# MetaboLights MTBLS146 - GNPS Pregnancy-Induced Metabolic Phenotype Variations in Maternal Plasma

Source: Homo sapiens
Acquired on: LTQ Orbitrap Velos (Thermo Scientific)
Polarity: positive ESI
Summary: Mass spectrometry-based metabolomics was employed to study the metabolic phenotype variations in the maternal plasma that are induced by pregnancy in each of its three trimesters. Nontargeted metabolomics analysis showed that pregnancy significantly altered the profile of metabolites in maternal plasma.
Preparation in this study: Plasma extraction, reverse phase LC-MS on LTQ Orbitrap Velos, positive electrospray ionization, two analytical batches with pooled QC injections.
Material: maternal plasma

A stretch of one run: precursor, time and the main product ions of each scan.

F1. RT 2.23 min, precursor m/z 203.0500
113.0718 22 / 114.0940 33 /
116.0841 615 / 126.0979 281 /
130.1253 24 / 130.9845 69 /
137.0734 31 / 141.0460 23 /
143.1071 521 / 144.1703 36 /
157.0167 28 / 158.1414 478 /
159.1009 135 / 172.1688 646 /
173.1827 25 / 174.9870 83 /
185.0513 999 / 186.1776 201

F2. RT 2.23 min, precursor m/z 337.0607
132.0612 71 / 138.1218 70 /
146.0477 49 / 160.0580 32 /
175.1124 224 / 178.0338 35 /
189.1020 20 / 203.1155 999 /
204.0507 713 / 213.0962 28 /
217.1131 614 / 221.1187 120 /
233.1192 194 / 235.1362 38 /
247.1186 872 / 275.1520 70 /
277.1477 25 / 279.1586 592 /
291.1482 96 / 293.1812 104 /
319.2229 22

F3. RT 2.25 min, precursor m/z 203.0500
72.0811 25 / 101.0217 33 /
118.0652 87 / 126.1348 407 /
133.1705 242 / 140.1103 34 /
143.1423 581 / 144.1664 55 /
147.1390 31 / 150.0222 64 /
157.1427 58 / 159.0882 127 /
160.0851 79 / 172.1658 885 /
173.0593 56 / 175.1018 195 /
185.1385 999 / 186.0854 287

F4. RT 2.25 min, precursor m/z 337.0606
132.0293 75 / 138.0901 78 /
146.0170 34 / 160.0442 27 /
175.0686 236 / 178.0461 47 /
189.0536 22 / 203.0926 999 /
204.0107 706 / 205.0074 25 /
213.0927 20 / 217.0638 688 /
221.0821 115 / 233.0887 202 /
235.0937 33 / 247.1051 904 /
275.1146 65 / 277.1219 24 /
278.1254 24 / 279.1277 660 /
291.0976 112 / 293.1292 111 /
319.2042 23

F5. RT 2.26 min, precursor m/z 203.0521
112.1330 32 / 114.0842 62 /
116.0820 289 / 121.0262 23 /
128.0809 29 / 129.1327 31 /
131.0054 68 / 133.1610 222 /
143.0701 194 / 146.1940 32 /
149.9125 51 / 157.0845 28 /
158.1366 608 / 159.1813 83 /
160.1183 106 / 172.1053 675 /
173.1677 49 / 175.1334 77 /
183.1369 31 / 185.0778 999 /
186.1924 211 / 188.0059 21

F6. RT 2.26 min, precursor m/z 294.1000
132.1042 176 / 133.1172 71 /
160.1044 999 / 161.0773 521 /
247.1039 75 / 248.1096 73

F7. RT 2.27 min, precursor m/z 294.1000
132.0998 172 / 133.1006 78 /
160.0720 999 / 161.0655 589 /
247.1553 70 / 248.1269 93

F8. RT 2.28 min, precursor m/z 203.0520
83.1173 51 / 100.0597 926 /
111.1027 56 / 114.1354 55 /
116.1560 313 / 121.1483 31 /
126.1411 339 / 130.1061 52 /
133.1278 356 / 143.0249 262 /
157.0414 27 / 158.1302 374 /
159.0881 131 / 160.0948 222 /
161.2104 43 / 167.1641 44 /
171.0694 35 / 172.1427 320 /
175.0085 170 / 185.2017 999 /
186.1121 162 / 188.1369 46

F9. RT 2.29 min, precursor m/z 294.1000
132.0978 196 / 133.0997 96 /
160.0969 999 / 161.0369 731 /
247.1650 65 / 248.1350 114

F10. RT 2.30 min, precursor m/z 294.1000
132.0674 166 / 133.0889 90 /
160.0519 999 / 161.0656 691 /
247.1138 72 / 248.1312 115

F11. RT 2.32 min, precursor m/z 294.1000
132.1070 182 / 133.0928 95 /
160.0659 999 / 161.0422 733 /
247.1409 68 / 248.1373 108

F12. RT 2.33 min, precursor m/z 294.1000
132.0816 166 / 133.1042 83 /
160.1033 999 / 161.0817 592 /
247.1487 70 / 248.1440 81
